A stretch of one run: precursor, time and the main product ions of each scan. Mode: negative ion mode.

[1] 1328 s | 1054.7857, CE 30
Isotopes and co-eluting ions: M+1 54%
[289.2024,696]
[297.8316,685]
[327.2340,999]
[329.2497,811]
[368.2532,655]
[387.2564,641]
[400.1349,633]
[402.3237,682]
[509.4647,679]
[838.7908,811]

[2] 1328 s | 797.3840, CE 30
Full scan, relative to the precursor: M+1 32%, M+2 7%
[59.9691,38]
[61.9880,999]
[113.9819,35]
[127.0968,41]
[133.0781,37]
[192.9636,35]
[260.7305,37]
[327.8857,35]

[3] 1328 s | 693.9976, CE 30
[237.2229,109]
[238.2257,81]
[348.3357,76]
[355.7652,46]
[365.3621,35]
[390.3729,240]
[391.3770,449]
[439.8604,37]
[467.8553,44]
[481.9064,155]
[569.9602,92]
[617.6016,77]
[647.6177,999]
[648.6178,126]

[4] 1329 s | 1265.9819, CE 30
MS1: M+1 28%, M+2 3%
[115.0818,633]
[167.0884,925]
[203.7913,839]
[395.7728,878]
[869.3254,999]
[1020.5518,963]

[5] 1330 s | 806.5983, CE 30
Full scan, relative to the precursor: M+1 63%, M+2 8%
[65.9287,23]
[115.9206,999]
[138.8956,27]
[158.9755,481]
[331.2617,34]
[354.0952,36]

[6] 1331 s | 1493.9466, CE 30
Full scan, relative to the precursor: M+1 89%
[53.9967,104]
[56.0739,103]
[78.9588,209]
[152.9959,595]
[277.2169,555]
[279.2325,999]
[299.2109,152]
[1025.6423,153]
[1298.6073,153]
[1481.0250,181]

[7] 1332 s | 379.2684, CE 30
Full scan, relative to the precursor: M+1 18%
[51.3864,63]
[51.6689,51]
[53.0063,65]
[91.8049,96]
[91.8096,120]
[93.4745,67]
[104.8267,66]
[118.4538,82]
[124.5050,71]
[131.7335,69]
[175.1299,88]
[242.4236,78]
[311.1685,999]

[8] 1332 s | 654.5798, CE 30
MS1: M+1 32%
[61.9880,999]
[127.0586,53]
[139.1068,58]
[223.0181,53]
[231.8038,65]
[314.8741,72]

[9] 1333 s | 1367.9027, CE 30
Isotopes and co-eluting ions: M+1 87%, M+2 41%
[78.9588,141]
[79.0186,72]
[83.9051,74]
[145.8655,102]
[152.9957,589]
[199.1709,429]
[279.2329,999]
[500.9348,90]
[744.5554,110]
[1217.3051,107]

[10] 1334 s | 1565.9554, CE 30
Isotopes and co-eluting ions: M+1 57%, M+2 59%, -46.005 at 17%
[51.3962,209]
[58.7337,190]
[75.2039,245]
[91.8054,317]
[91.8103,396]
[97.6914,187]
[191.7217,252]
[279.2334,999]
[342.9008,273]
[595.3278,308]
[839.6860,283]
[874.7998,268]
[1415.3495,296]
[1472.5463,275]

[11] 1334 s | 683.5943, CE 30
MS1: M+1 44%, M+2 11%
[61.9880,999]

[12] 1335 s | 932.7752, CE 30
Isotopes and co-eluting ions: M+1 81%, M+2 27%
[68.9236,21]
[311.1689,999]
[312.1708,28]
[350.9354,22]
[885.2326,24]

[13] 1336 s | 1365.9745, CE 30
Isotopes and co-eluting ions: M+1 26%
[133.9966,893]
[145.0022,783]
[226.9733,827]
[369.9973,911]
[421.4585,936]
[1191.1384,920]
[1327.8949,999]

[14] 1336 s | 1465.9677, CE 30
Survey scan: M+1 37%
[66.9858,608]
[110.9288,662]
[122.9503,588]
[238.1915,705]
[279.2327,865]
[334.1515,739]
[565.5361,649]
[741.2025,788]
[1008.4706,999]

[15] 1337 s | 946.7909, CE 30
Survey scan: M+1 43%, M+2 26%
[104.0356,23]
[325.1840,999]
[556.1594,36]
[590.4630,28]

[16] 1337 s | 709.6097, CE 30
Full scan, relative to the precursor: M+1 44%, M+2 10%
[61.9880,999]

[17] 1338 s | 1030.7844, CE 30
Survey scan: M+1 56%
[57.9210,128]
[151.8921,176]
[162.2013,193]
[205.0320,163]
[281.2495,287]
[303.2334,999]
[431.7294,182]
[732.6246,191]
[855.8685,188]
[893.5925,196]

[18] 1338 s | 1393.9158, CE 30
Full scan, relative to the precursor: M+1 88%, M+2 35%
[68.0723,84]
[78.9589,381]
[83.8707,77]
[152.9958,602]
[225.1853,140]
[279.2323,999]
[438.8167,110]
[552.3154,112]
[594.6066,105]
[676.5569,100]
[762.1954,126]
[1070.5081,128]

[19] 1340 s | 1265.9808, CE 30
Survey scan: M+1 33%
[166.2017,708]
[381.0981,801]
[647.5033,922]
[751.5435,960]
[1086.9282,999]
[1150.4497,976]
[1176.7284,903]
[1201.7780,808]

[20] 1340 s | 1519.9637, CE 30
[78.9591,210]
[91.8055,596]
[93.2160,95]
[152.9962,790]
[173.4640,99]
[279.2324,999]
[280.2361,181]
[303.2332,174]
[487.3583,135]
[604.9604,117]
[615.1741,119]
[880.4862,133]
[1082.9475,107]
[1107.9838,140]

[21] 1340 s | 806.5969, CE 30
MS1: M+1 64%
[68.0015,41]
[115.9207,999]
[158.9756,352]
[304.0544,44]
[388.6827,42]
[444.8235,47]
[726.2995,52]

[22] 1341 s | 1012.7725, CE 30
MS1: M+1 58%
[270.7021,235]
[281.2489,999]
[282.2513,223]
[283.2416,197]
[327.2335,331]
[596.6478,258]

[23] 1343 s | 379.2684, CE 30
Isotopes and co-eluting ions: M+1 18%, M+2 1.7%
[140.1312,131]
[295.2897,143]
[311.1674,999]
[333.2622,184]

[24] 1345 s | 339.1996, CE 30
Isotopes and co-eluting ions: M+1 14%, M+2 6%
[163.1127,11]
[183.0120,65]
[307.2784,12]
[339.1996,999]

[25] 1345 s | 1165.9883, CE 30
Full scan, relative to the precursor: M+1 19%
[628.4980,864]
[647.7878,898]
[691.1592,961]
[823.3835,999]
[1070.1086,950]
[1079.2982,967]

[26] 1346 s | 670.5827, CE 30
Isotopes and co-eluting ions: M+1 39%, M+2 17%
[61.9880,379]
[66.2363,367]
[69.1329,334]
[79.3319,351]
[91.8044,560]
[91.8093,999]
[109.0618,426]
[132.4081,457]
[258.2281,393]
[265.3858,410]

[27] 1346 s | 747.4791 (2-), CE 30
[70.2027,75]
[118.4884,64]
[145.4552,67]
[152.9960,117]
[279.2338,999]
[280.2358,123]
[327.2365,89]
[349.0382,68]
[386.2379,70]
[392.4380,68]
[415.2256,90]
[930.4510,83]
[1275.2657,80]
[1339.4319,97]

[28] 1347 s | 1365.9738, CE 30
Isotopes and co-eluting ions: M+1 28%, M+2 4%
[167.1060,628]
[176.1732,635]
[269.8369,915]
[276.0186,766]
[358.4040,685]
[390.1638,755]
[720.0187,870]
[1159.2952,999]

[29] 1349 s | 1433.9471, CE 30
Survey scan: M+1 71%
[78.9592,128]
[152.9950,441]
[158.1575,134]
[265.2159,192]
[279.2332,999]
[463.5352,158]
[661.4320,141]
[1310.1277,170]

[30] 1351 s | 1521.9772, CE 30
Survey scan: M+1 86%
[78.9590,289]
[91.8062,75]
[96.9695,44]
[152.9957,499]
[279.2329,999]
[279.2645,28]
[280.2364,46]
[305.2488,257]
[327.2308,21]
[415.2263,121]
[433.2342,23]
[721.4786,54]
[743.4590,20]

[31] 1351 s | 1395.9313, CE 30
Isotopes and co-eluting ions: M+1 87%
[78.9587,243]
[135.1796,35]
[140.0165,33]
[152.9959,328]
[227.2004,278]
[279.2328,999]
[415.2250,70]

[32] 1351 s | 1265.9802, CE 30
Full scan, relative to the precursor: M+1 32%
[106.1335,780]
[564.0252,840]
[654.0385,820]
[684.5549,775]
[757.3689,960]
[827.7758,847]
[1219.5111,999]

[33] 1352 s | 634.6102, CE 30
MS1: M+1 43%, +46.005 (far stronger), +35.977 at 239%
[51.9540,75]
[53.9459,104]
[237.2249,114]
[275.9575,111]
[333.1909,96]
[335.3322,131]
[378.3737,817]
[390.2037,103]
[407.0789,116]
[422.8633,124]
[591.7441,129]
[634.6153,999]

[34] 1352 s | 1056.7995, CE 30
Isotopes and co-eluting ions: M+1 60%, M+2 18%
[148.8093,469]
[153.9087,466]
[256.8228,456]
[283.2667,999]
[291.7549,552]
[327.2336,586]
[525.2323,550]
[578.0323,542]
[837.7205,628]
[956.7040,560]

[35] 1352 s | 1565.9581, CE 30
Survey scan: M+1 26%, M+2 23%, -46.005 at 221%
[64.4124,756]
[75.7250,861]
[89.2144,797]
[91.6082,747]
[91.8103,780]
[112.5145,753]
[147.9238,792]
[159.2516,774]
[179.5343,857]
[263.3000,739]
[265.4160,999]
[314.5316,876]
[470.7104,857]
[1172.4833,966]

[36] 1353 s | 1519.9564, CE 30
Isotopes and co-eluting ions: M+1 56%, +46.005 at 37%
[78.9589,113]
[91.8044,304]
[91.8105,664]
[131.3232,115]
[141.9084,122]
[152.9955,200]
[155.1762,145]
[272.3519,139]
[279.2324,999]
[499.4242,178]
[1089.5571,149]
[1091.7804,163]

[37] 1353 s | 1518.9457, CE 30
[77.3080,102]
[91.8078,944]
[93.3504,119]
[111.7691,113]
[112.7215,133]
[134.6859,142]
[152.9966,226]
[177.8388,119]
[191.2071,119]
[223.2235,114]
[279.2332,999]
[366.4847,128]
[675.6946,169]
[935.6206,132]

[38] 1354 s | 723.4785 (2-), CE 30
[152.9957,104]
[279.2329,999]
[280.2367,109]
[415.2273,63]

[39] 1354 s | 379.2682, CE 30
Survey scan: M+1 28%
[50.3382,568]
[85.8227,614]
[97.7622,620]
[99.9296,661]
[113.2122,786]
[129.5159,775]
[150.4671,792]
[194.3786,750]
[333.2635,999]

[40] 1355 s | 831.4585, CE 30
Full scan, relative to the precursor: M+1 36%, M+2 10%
[64.0509,78]
[78.9590,122]
[84.8843,76]
[87.9117,83]
[92.9064,74]
[151.9878,81]
[152.9958,165]
[183.8785,86]
[279.2329,999]
[450.8683,90]
[540.0574,105]
[710.2363,101]

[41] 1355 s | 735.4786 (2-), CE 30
[54.0969,81]
[54.6507,84]
[89.5885,88]
[109.8131,87]
[123.5409,89]
[145.2276,88]
[181.0555,115]
[207.8108,95]
[228.5637,102]
[279.2327,999]
[281.2448,109]
[593.8492,120]
[675.5009,138]
[678.3763,121]

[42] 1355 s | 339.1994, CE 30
[128.1410,18]
[183.0119,92]
[281.9088,20]
[339.1997,999]

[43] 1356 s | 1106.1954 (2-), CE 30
[79.0755,33]
[91.8089,31]
[152.9960,70]
[186.9165,34]
[279.1699,40]
[279.2327,999]
[280.2359,236]
[320.0064,32]
[671.4870,45]
[1194.1396,40]
[1215.1578,37]
[1468.5212,41]
[1477.2539,44]
[2186.5193,45]

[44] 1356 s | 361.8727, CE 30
[53.0899,666]
[53.5214,695]
[58.5336,703]
[68.6827,773]
[88.8881,729]
[179.5993,999]
[352.5678,844]

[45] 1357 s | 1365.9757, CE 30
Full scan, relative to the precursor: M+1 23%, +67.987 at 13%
[104.0919,682]
[263.8197,732]
[283.0258,748]
[472.3067,815]
[960.8090,999]
[1057.2867,816]
[1277.5653,872]

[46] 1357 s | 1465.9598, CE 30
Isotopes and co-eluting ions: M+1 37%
[78.0061,513]
[163.1563,634]
[169.9673,578]
[181.0558,599]
[249.1826,609]
[647.6411,767]
[891.0289,832]
[1008.2916,999]
[1044.0776,816]

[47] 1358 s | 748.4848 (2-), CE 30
[62.6049,57]
[84.2332,64]
[91.8074,91]
[101.1469,77]
[101.8043,78]
[135.3715,80]
[152.9958,87]
[205.1813,88]
[271.8232,77]
[279.2332,999]
[375.0682,81]
[434.9101,76]
[1080.6456,87]

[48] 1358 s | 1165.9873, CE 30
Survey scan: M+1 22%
[79.3647,733]
[170.2469,783]
[174.2989,735]
[177.9516,788]
[214.2252,703]
[663.3257,999]

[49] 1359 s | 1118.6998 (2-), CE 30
[59.1664,111]
[59.4313,108]
[91.8060,133]
[98.1813,107]
[115.0417,123]
[128.9818,139]
[182.8968,115]
[279.2338,999]
[302.7968,116]
[305.2498,139]
[441.5414,130]
[480.0708,166]
[1150.1421,156]
[1393.5222,156]

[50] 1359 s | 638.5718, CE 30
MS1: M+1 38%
[61.9493,757]
[65.0663,871]
[226.0843,912]
[300.8527,952]
[365.1972,857]
[613.1661,999]

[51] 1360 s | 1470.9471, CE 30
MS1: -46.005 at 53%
[78.9589,136]
[140.1609,29]
[152.9956,360]
[279.2040,60]
[279.2328,999]
[280.2359,174]
[415.2229,77]
[510.2969,43]
[744.2862,37]
[822.3155,34]
[822.4803,38]
[1426.5332,47]

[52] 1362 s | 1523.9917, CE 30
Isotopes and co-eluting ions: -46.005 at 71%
[78.9590,276]
[91.8097,114]
[96.9693,34]
[122.8559,21]
[152.9957,479]
[279.2328,999]
[280.2354,28]
[283.2413,23]
[305.2502,38]
[307.2650,210]
[327.2352,33]
[415.2243,35]
[433.2363,28]
[947.0858,26]

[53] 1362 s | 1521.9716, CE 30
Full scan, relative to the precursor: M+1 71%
[78.9589,292]
[82.9245,111]
[91.5154,143]
[91.8049,582]
[91.8108,330]
[152.9957,667]
[261.3730,136]
[279.2328,999]
[281.2483,169]
[305.2512,141]
[386.0816,157]
[401.9733,170]
[431.9837,147]
[456.1843,148]

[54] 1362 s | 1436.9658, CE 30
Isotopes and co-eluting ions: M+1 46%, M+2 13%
[78.9589,107]
[152.9955,551]
[160.9707,64]
[267.2322,123]
[279.2336,999]
[280.2361,331]
[415.2231,98]

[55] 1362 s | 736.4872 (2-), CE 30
[152.9960,170]
[279.2329,999]
[280.2362,184]
[305.2482,299]
[306.2528,32]
[415.2269,82]
[462.6586,22]
[792.6204,25]
[874.8597,25]
[963.3378,23]

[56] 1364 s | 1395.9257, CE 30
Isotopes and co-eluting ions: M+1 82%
[78.9587,252]
[140.0499,177]
[152.9957,340]
[177.1643,188]
[279.2334,999]
[312.2142,193]
[348.1357,194]
[402.9260,205]
[560.0792,207]

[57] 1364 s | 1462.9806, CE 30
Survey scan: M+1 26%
[80.1111,140]
[95.8813,141]
[152.9952,233]
[279.2332,999]
[293.7956,160]
[456.9513,167]
[558.5610,162]
[603.3037,207]
[1029.9811,170]
[1082.8707,203]
[1211.9852,177]
[1344.1045,209]
[1346.2491,179]
[1405.4290,194]

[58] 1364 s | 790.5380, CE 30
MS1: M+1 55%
[115.0819,650]
[163.9917,530]
[172.9823,491]
[178.8021,567]
[283.2664,999]
[301.0144,629]
[327.2348,745]
[466.9269,652]

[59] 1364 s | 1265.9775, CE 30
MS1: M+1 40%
[172.0883,703]
[226.7591,747]
[271.9947,741]
[709.6113,802]
[783.5934,999]
[906.1472,893]
[1123.0240,950]

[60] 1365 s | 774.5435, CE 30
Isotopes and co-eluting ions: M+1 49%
[164.0574,795]
[190.0560,909]
[203.1847,834]
[219.9240,981]
[257.2900,884]
[318.2461,946]
[457.1078,769]
[697.8361,999]

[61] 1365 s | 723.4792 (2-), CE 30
[91.8054,21]
[152.9955,93]
[279.2328,999]
[279.2642,22]
[280.2366,160]
[415.2246,64]

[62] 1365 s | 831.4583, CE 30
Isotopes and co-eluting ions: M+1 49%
[77.9829,27]
[78.9590,277]
[104.9112,25]
[152.9958,279]
[211.8955,34]
[215.2574,28]
[271.2628,28]
[279.2328,999]
[415.2242,160]
[695.4641,53]
[712.0432,36]
[771.6456,57]
[831.4536,163]

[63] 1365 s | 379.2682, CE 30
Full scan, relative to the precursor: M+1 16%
[68.9255,509]
[109.8500,618]
[297.9545,836]
[331.1523,634]
[333.2629,999]

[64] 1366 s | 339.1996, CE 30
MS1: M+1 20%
[60.0882,11]
[104.0973,17]
[104.1051,13]
[108.9802,18]
[127.8591,12]
[183.0121,34]
[204.8425,14]
[204.9278,16]
[339.1998,999]

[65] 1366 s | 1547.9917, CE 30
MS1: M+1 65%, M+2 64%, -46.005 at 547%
[51.2815,175]
[73.9351,178]
[78.9591,254]
[91.8073,792]
[107.8887,196]
[108.1129,208]
[109.8034,222]
[110.4974,198]
[110.6187,229]
[152.9959,896]
[279.2334,367]
[281.2477,999]
[342.1144,256]
[470.0529,243]

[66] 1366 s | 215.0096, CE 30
[59.0134,8]
[67.0183,8]
[111.0085,18]
[174.8733,9]
[215.0098,999]

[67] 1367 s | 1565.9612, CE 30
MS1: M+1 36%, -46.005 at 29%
[77.2387,193]
[85.4620,164]
[88.5571,196]
[91.8086,999]
[94.3777,183]
[202.4677,177]
[209.3368,180]
[223.9005,178]
[466.0605,205]
[536.4335,194]
[541.7035,190]
[815.5743,225]
[1347.1342,235]
[1406.9248,224]

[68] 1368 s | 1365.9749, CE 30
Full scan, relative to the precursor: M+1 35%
[84.9881,732]
[193.9604,716]
[647.3963,999]
[881.4229,972]
[966.0055,779]
[1270.6993,843]

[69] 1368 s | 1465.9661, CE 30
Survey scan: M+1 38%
[53.9987,579]
[57.0384,489]
[73.9009,623]
[206.8160,740]
[293.1169,811]
[354.1412,736]
[462.6843,696]
[854.9662,859]
[1367.8821,999]

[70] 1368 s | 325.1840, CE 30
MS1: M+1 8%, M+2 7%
[97.2123,11]
[132.3322,11]
[140.9401,9]
[183.0126,77]
[312.6132,10]
[325.1841,999]

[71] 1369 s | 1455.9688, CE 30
[78.9588,395]
[109.1483,249]
[152.9962,236]
[239.2392,416]
[279.2332,999]
[280.2360,391]
[316.3206,227]
[375.2290,341]

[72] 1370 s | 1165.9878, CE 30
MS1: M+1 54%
[73.9894,758]
[132.9607,744]
[145.9988,853]
[209.2603,999]
[735.2798,954]

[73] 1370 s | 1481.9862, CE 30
[73.8814,555]
[139.1860,499]
[279.2337,905]
[316.3468,518]
[337.1143,657]
[401.2475,999]
[530.2645,662]
[594.8988,668]
[599.7379,671]
[772.7497,647]
[807.4808,758]
[935.8589,712]
[1097.6943,768]
[1099.2449,646]

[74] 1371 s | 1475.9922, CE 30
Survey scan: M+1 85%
[78.9590,249]
[96.9695,43]
[152.9957,423]
[279.2328,999]
[280.2361,60]
[281.2479,20]
[307.2644,180]
[415.2254,89]
[433.2375,46]
[695.4705,34]
[723.5005,40]

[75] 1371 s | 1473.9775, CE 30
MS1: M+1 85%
[78.9590,250]
[96.9695,32]
[152.9957,402]
[279.2328,999]
[280.2355,46]
[281.2487,84]
[303.2326,29]
[305.2484,124]
[415.2255,88]
[433.2370,29]
[695.4605,30]
[721.4779,31]

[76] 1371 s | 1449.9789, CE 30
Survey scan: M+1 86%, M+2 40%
[78.9590,217]
[96.9693,25]
[152.9958,400]
[279.2329,999]
[280.2365,69]
[281.2486,182]
[415.2252,92]
[433.2375,31]
[695.4697,45]
[697.4797,29]

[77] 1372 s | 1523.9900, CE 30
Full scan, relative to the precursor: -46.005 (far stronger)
[61.9275,73]
[78.9589,335]
[91.8087,78]
[119.9188,76]
[152.9958,938]
[186.9799,75]
[218.6761,84]
[279.2327,999]
[281.2470,157]
[298.5055,91]
[305.2503,76]
[310.0707,82]
[417.4508,112]
[1424.0819,128]

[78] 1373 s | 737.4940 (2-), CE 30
[91.8066,44]
[97.3970,20]
[152.9961,106]
[167.8259,21]
[279.2327,999]
[280.2366,80]
[305.2501,74]
[307.2642,363]
[415.2250,80]
[554.3289,22]
[606.3754,25]
[1185.8533,25]

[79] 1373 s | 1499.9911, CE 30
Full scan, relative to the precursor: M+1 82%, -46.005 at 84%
[78.9590,338]
[96.9696,22]
[152.9957,636]
[279.2009,20]
[279.2327,999]
[279.2641,23]
[280.2358,113]
[281.2481,436]
[305.2498,46]
[307.2647,46]
[415.2263,106]
[417.2393,25]
[433.2350,42]

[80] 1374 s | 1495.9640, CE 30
[78.9591,127]
[152.9960,392]
[173.1716,60]
[177.0482,56]
[224.7617,57]
[228.2296,60]
[279.2329,999]
[364.9274,76]
[415.2239,95]
[574.6789,65]
[720.0225,69]

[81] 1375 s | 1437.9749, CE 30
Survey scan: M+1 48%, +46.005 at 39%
[78.9589,563]
[79.9757,134]
[81.0303,145]
[94.1240,147]
[152.9959,741]
[153.8079,149]
[240.8447,131]
[267.2332,324]
[279.2329,999]
[486.7541,147]
[748.2092,140]
[753.1370,169]
[1158.6414,152]
[1195.3557,177]

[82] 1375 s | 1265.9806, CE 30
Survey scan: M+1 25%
[60.9581,621]
[387.3549,706]
[804.2884,978]
[970.7312,999]

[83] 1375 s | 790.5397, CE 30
[187.2306,677]
[436.6968,999]
[508.4327,699]
[654.6592,698]
[734.1632,677]
[747.7019,721]

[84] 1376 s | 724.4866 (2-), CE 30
[78.9590,22]
[91.8066,135]
[152.9960,146]
[279.2327,999]
[280.2368,130]
[281.2484,360]
[415.2227,86]
[693.6055,23]
[1164.6414,23]
[1245.1521,23]
[1379.9889,22]

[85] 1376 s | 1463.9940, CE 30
[78.9589,180]
[96.9690,53]
[152.9957,350]
[163.8347,38]
[279.2329,999]
[280.2353,53]
[295.2635,65]
[311.7404,40]
[415.2256,76]
[611.9269,51]
[934.7237,49]
[1033.7810,48]

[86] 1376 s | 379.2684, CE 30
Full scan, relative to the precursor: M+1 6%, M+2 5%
[79.1150,441]
[140.1694,407]
[179.0220,403]
[279.9871,566]
[333.2644,999]

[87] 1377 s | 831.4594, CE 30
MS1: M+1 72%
[52.0400,53]
[77.8978,64]
[78.9589,111]
[94.0278,79]
[152.9956,270]
[279.2327,999]
[293.1752,71]
[318.0748,91]
[604.6357,77]
[676.9240,77]

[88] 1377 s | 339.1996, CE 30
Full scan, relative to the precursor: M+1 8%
[96.8555,14]
[150.0080,14]
[183.0121,62]
[339.1995,999]

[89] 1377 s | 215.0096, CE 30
[111.0087,15]
[215.0097,999]

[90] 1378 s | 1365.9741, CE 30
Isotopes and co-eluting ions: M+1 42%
[56.9216,670]
[244.2328,873]
[297.7833,800]
[552.9833,815]
[979.4126,999]

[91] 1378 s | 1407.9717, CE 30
[58.0704,99]
[78.9590,216]
[87.0619,96]
[152.9953,117]
[173.0560,108]
[239.2380,172]
[246.7894,138]
[279.2327,999]
[304.9900,118]
[375.2307,488]
[451.3252,105]

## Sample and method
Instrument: Thermo Q Exactive Orbitrap
Study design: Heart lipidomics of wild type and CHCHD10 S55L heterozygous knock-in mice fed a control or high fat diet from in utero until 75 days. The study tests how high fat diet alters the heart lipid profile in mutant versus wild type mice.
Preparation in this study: Heart tissue (15 mg) extracted with 90% isopropanol, dried, reconstituted in acetonitrile/isopropanol/water with Splash Lipidomix standards. C18 reversed-phase UHPLC, Q Exactive Orbitrap, data-dependent MS/MS, positive and negative mode in separate runs.
Run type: pooled QC
Method: negative mode
Run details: treatment: High Fat Diet; chromatography: Reversed phase; Imtakt Cadenza CD-C18 (150 x 2.1mm, 3um)
Study: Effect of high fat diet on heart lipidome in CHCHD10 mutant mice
